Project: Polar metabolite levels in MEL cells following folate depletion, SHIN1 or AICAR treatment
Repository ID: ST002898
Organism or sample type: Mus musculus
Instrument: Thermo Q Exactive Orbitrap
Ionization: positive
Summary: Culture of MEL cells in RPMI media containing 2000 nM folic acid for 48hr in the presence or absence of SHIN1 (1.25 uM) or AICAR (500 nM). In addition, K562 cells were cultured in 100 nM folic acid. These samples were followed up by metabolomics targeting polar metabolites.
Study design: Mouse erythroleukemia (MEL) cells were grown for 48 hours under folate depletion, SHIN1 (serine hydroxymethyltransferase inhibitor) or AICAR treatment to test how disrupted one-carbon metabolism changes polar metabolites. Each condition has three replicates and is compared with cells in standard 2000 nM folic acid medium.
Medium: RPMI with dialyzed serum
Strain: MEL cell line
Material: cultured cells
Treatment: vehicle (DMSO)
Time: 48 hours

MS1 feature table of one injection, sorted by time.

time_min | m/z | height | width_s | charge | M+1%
9.22 | 370.053 | 2.6e5 | 9 | - | -
9.22 | 342.073 | 2.6e5 | 13 | 1 | 26
9.22 | 157.080 | 2.6e5 | 39 | - | -
9.22 | 377.203 | 2.4e5 | 13 | - | -
9.22 | 248.035 | 2.2e5 | 9 | - | -
9.24 | 358.165 | 5.0e5 | 11 | 1 | 6
9.26 | 235.634 | 4.4e5 | 11 | - | -
9.26 | 127.050 | 3.4e5 | 46 | - | -
9.26 | 293.146 | 3.1e5 | 7 | - | -
9.26 | 186.040 | 2.8e5 | 43 | - | -
9.26 | 152.032 | 2.6e5 | 9 | - | -
9.26 | 694.127 | 2.4e5 | 9 | - | -
9.26 | 469.071 | 2.4e5 | 15 | 1 | 26
9.26 | 215.223 | 2.3e5 | 11 | - | -
9.29 | 171.077 | 1.8e6 | 16 | 1 | 9
9.29 | 87.055 | 1.4e6 | 9 | - | -
9.29 | 130.045 | 1.1e6 | 11 | - | -
9.29 | 130.054 | 9.2e5 | 11 | - | -
9.29 | 536.113 | 8.6e5 | 10 | 1 | 21
9.29 | 147.069 | 7.4e5 | 16 | - | -
9.29 | 131.047 | 6.7e5 | 16 | - | -
9.29 | 524.059 | 6.7e5 | 11 | 1 | 16
9.29 | 394.136 | 5.4e5 | 13 | 1 | 5
9.29 | 147.087 | 3.9e5 | 16 | - | -
9.29 | 384.549 | 3.5e5 | 13 | 2 | 45
9.29 | 383.094 | 3.5e5 | 7 | - | -
9.29 | 268.560 | 3.2e5 | 8 | 2 | 42
9.29 | 768.091 | 3.0e5 | 11 | - | -
9.29 | 445.743 | 2.9e5 | 6 | - | -
9.29 | 219.062 | 2.6e5 | 16 | - | -
9.29 | 130.060 | 2.2e5 | 11 | - | -
9.31 | 428.037 | 5.8e5 | 13 | - | -
9.33 | 686.099 | 1.4e6 | 14 | 1 | 23
9.33 | 220.082 | 1.2e6 | 14 | - | -
9.33 | 147.082 | 1.1e6 | 16 | - | -
9.33 | 174.088 | 5.7e5 | 16 | - | -
9.33 | 126.022 | 3.8e5 | 16 | - | -
9.33 | 130.090 | 3.2e5 | 9 | - | -
9.33 | 188.103 | 2.7e5 | 21 | - | -
9.33 | 315.154 | 2.4e5 | 14 | - | -
9.33 | 73.902 | 2.1e5 | 11 | - | -
9.33 | 74.097 | 2.1e5 | 43 | - | -
9.35 | 330.095 | 7.1e5 | 15 | 1 | 9
9.37 | 73.789 | 7.3e5 | 16 | - | -
9.37 | 263.003 | 3.8e5 | 11 | - | -
9.37 | 424.571 | 3.7e5 | 8 | - | -
9.37 | 95.013 | 3.6e5 | 11 | - | -
9.37 | 319.114 | 3.1e5 | 8 | 1 | 24
9.37 | 199.072 | 3.0e5 | 16 | - | -
9.37 | 348.141 | 2.3e5 | 15 | 1 | 5
9.37 | 199.181 | 2.3e5 | 43 | - | -
9.37 | 287.084 | 2.3e5 | 10 | 1 | 28
9.41 | 141.018 | 1.0e6 | 14 | - | -
9.41 | 298.040 | 9.0e5 | 11 | - | -
9.41 | 74.024 | 6.7e5 | 14 | - | -
9.41 | 129.019 | 5.7e5 | 11 | - | -
9.41 | 171.017 | 5.4e5 | 11 | - | -
9.41 | 361.058 | 3.9e5 | 10 | - | -
9.41 | 254.161 | 3.8e5 | 34 | 1 | 16
9.41 | 383.040 | 3.1e5 | 9 | - | -
9.41 | 132.077 | 3.0e5 | 14 | - | -
9.41 | 265.115 | 2.9e5 | 8 | - | -
9.41 | 457.159 | 2.7e5 | 13 | 1 | 16
9.41 | 281.062 | 2.4e5 | 10 | - | -
9.41 | 246.181 | 2.2e5 | 11 | - | -
9.41 | 145.061 | 2.1e5 | 21 | - | -
9.43 | 258.061 | 5.5e5 | 11 | 1 | 11
9.43 | 493.112 | 2.5e5 | 8 | 1 | 11
9.45 | 361.183 | 1.5e6 | 13 | 1 | 13
9.45 | 192.051 | 1.3e6 | 23 | - | -
9.45 | 190.108 | 8.0e5 | 48 | - | -
9.45 | 88.039 | 7.5e5 | 14 | - | -
9.45 | 134.058 | 5.9e5 | 11 | - | -
9.45 | 194.066 | 5.6e5 | 14 | - | -
9.45 | 389.178 | 5.2e5 | 9 | 1 | 14
9.45 | 205.082 | 4.3e5 | 16 | - | -
9.45 | 133.056 | 3.9e5 | 9 | - | -
9.45 | 420.108 | 3.9e5 | 13 | 1 | 19
9.45 | 231.098 | 3.5e5 | 34 | - | -
9.45 | 111.056 | 3.3e5 | 39 | - | -
9.45 | 207.062 | 2.8e5 | 18 | - | -
9.45 | 139.087 | 2.8e5 | 21 | - | -
9.45 | 157.061 | 2.6e5 | 25 | - | -
9.45 | 259.093 | 2.6e5 | 16 | - | -
9.46 | 365.131 | 2.8e5 | 8 | - | -
9.48 | 334.125 | 6.9e5 | 11 | 1 | 12
9.48 | 473.121 | 4.1e5 | 11 | 1 | 20
9.48 | 304.114 | 3.8e5 | 11 | - | -
9.48 | 329.062 | 3.5e5 | 13 | 1 | 7
9.48 | 210.061 | 3.2e5 | 25 | - | -
9.48 | 229.028 | 3.1e5 | 14 | - | -
9.48 | 158.045 | 2.7e5 | 23 | - | -
9.48 | 386.021 | 2.2e5 | 7 | - | -
9.50 | 293.098 | 3.4e5 | 14 | - | -
9.52 | 180.087 | 1.7e6 | 16 | 1 | 8
9.52 | 174.040 | 1.3e6 | 39 | - | -
9.52 | 188.019 | 1.2e6 | 16 | - | -
9.52 | 172.061 | 1.1e6 | 14 | - | -
9.52 | 144.066 | 8.9e5 | 18 | - | -
9.52 | 251.070 | 7.6e5 | 9 | 1 | 16
9.52 | 321.093 | 7.4e5 | 16 | 1 | 14
9.52 | 134.045 | 5.2e5 | 14 | - | -
9.52 | 255.059 | 4.7e5 | 16 | - | -
9.52 | 249.054 | 4.5e5 | 11 | - | -
9.52 | 308.019 | 3.8e5 | 13 | 1 | 7
9.52 | 215.067 | 3.5e5 | 18 | - | -
9.52 | 209.077 | 2.9e5 | 16 | - | -
9.52 | 142.014 | 2.7e5 | 11 | - | -
9.52 | 118.050 | 2.6e5 | 16 | - | -
9.52 | 146.045 | 2.6e5 | 37 | - | -
9.52 | 161.056 | 2.6e5 | 14 | - | -
9.52 | 125.076 | 2.4e5 | 14 | - | -
9.52 | 170.045 | 2.3e5 | 11 | - | -
9.52 | 172.024 | 2.2e5 | 14 | - | -
9.52 | 235.093 | 2.2e5 | 16 | - | -
9.52 | 276.072 | 2.2e5 | 16 | - | -
9.52 | 200.056 | 2.1e5 | 16 | - | -
9.54 | 263.088 | 1.4e6 | 11 | - | -
9.54 | 292.042 | 1.0e6 | 14 | 1 | 18
9.56 | 239.139 | 1.7e6 | 41 | 1 | 12
9.56 | 338.342 | 1.5e6 | 24 | 1 | 27
9.56 | 339.104 | 1.4e6 | 13 | 1 | 12
9.56 | 191.067 | 1.4e6 | 14 | - | -
9.56 | 306.082 | 1.0e6 | 11 | 1 | 12
9.56 | 86.060 | 8.0e5 | 16 | - | -
9.56 | 361.086 | 7.8e5 | 13 | - | -
9.56 | 87.044 | 6.0e5 | 14 | - | -
9.56 | 264.072 | 4.7e5 | 10 | - | -
9.56 | 305.098 | 4.7e5 | 15 | - | -
9.56 | 173.056 | 4.6e5 | 16 | - | -
9.56 | 185.092 | 4.3e5 | 41 | - | -
9.56 | 272.088 | 4.2e5 | 9 | - | -
9.56 | 159.998 | 4.2e5 | 14 | - | -
9.56 | 251.088 | 4.1e5 | 9 | - | -
9.56 | 226.180 | 4.1e5 | 30 | - | -
9.56 | 229.046 | 3.8e5 | 11 | - | -
9.56 | 247.093 | 3.5e5 | 27 | - | -
9.56 | 221.077 | 3.5e5 | 14 | - | -
9.56 | 213.048 | 3.4e5 | 14 | - | -
9.56 | 185.056 | 2.8e5 | 21 | - | -
9.56 | 232.043 | 2.7e5 | 11 | - | -
9.56 | 248.077 | 2.5e5 | 16 | - | -
9.56 | 265.103 | 2.5e5 | 18 | - | -
9.56 | 274.056 | 2.4e5 | 34 | - | -
9.56 | 285.071 | 2.4e5 | 14 | - | -
9.56 | 365.114 | 2.2e5 | 9 | - | -
9.56 | 310.202 | 2.2e5 | 18 | 1 | 7
9.58 | 267.098 | 8.3e5 | 11 | - | -
9.58 | 294.082 | 4.5e5 | 18 | 1 | 14
9.58 | 361.172 | 3.7e5 | 11 | 1 | 9
9.58 | 336.094 | 2.5e5 | 14 | - | -
9.58 | 440.977 | 2.5e5 | 11 | 1 | 10
9.58 | 444.172 | 2.1e5 | 11 | 1 | 24
9.60 | 231.983 | 6.2e5 | 14 | - | -
9.60 | 238.092 | 6.1e5 | 18 | - | -
9.60 | 245.077 | 5.1e5 | 18 | - | -
9.60 | 217.082 | 4.1e5 | 18 | - | -
9.60 | 152.072 | 3.9e5 | 14 | - | -
9.60 | 320.098 | 3.3e5 | 21 | - | -
9.60 | 227.067 | 3.0e5 | 14 | - | -
9.60 | 291.083 | 2.7e5 | 16 | - | -
9.60 | 163.072 | 2.6e5 | 27 | - | -
9.60 | 204.087 | 2.4e5 | 21 | - | -
9.62 | 267.083 | 3.1e5 | 9 | - | -
9.62 | 290.099 | 2.6e5 | 11 | 1 | 6
9.64 | 219.098 | 9.5e5 | 43 | - | -
9.64 | 177.087 | 7.4e5 | 34 | - | -
9.64 | 229.082 | 7.0e5 | 9 | - | -
9.64 | 203.114 | 6.4e5 | 14 | - | -
9.64 | 150.076 | 6.3e5 | 14 | - | -
9.64 | 273.108 | 5.8e5 | 9 | 1 | 12
9.64 | 279.159 | 4.2e5 | 47 | 1 | 22
9.64 | 201.051 | 3.8e5 | 14 | - | -
9.64 | 167.083 | 3.4e5 | 16 | - | -
9.64 | 175.035 | 3.0e5 | 11 | - | -
9.64 | 192.062 | 2.5e5 | 11 | - | -
9.64 | 162.113 | 2.4e5 | 18 | - | -
9.64 | 197.017 | 2.1e5 | 9 | - | -
9.66 | 384.115 | 7.5e5 | 9 | 1 | 15
9.67 | 228.090 | 7.7e5 | 39 | - | -
9.67 | 276.196 | 6.8e5 | 45 | - | -
9.67 | 104.107 | 6.2e5 | 48 | - | -
9.67 | 266.124 | 5.3e5 | 11 | 1 | 13
9.67 | 333.177 | 4.6e5 | 9 | 1 | 5
9.67 | 79.043 | 4.2e5 | 11 | - | -
9.67 | 338.120 | 3.6e5 | 10 | 1 | 7
9.67 | 395.094 | 3.1e5 | 15 | - | -
9.67 | 391.194 | 3.1e5 | 8 | 1 | 7
9.67 | 194.118 | 2.7e5 | 43 | - | -
9.67 | 157.170 | 2.4e5 | 14 | - | -
9.67 | 172.116 | 2.2e5 | 41 | - | -
9.69 | 304.118 | 2.4e5 | 10 | - | -
9.71 | 148.053 | 1.7e6 | 16 | - | -
9.71 | 250.094 | 1.4e6 | 10 | 1 | 15
9.71 | 238.045 | 1.4e6 | 11 | - | -
9.71 | 330.073 | 1.3e6 | 9 | 1 | 14
9.71 | 492.123 | 7.9e5 | 8 | 1 | 15
9.71 | 234.077 | 6.5e5 | 16 | - | -
9.71 | 246.565 | 6.4e5 | 9 | - | -
9.71 | 198.053 | 5.8e5 | 11 | - | -
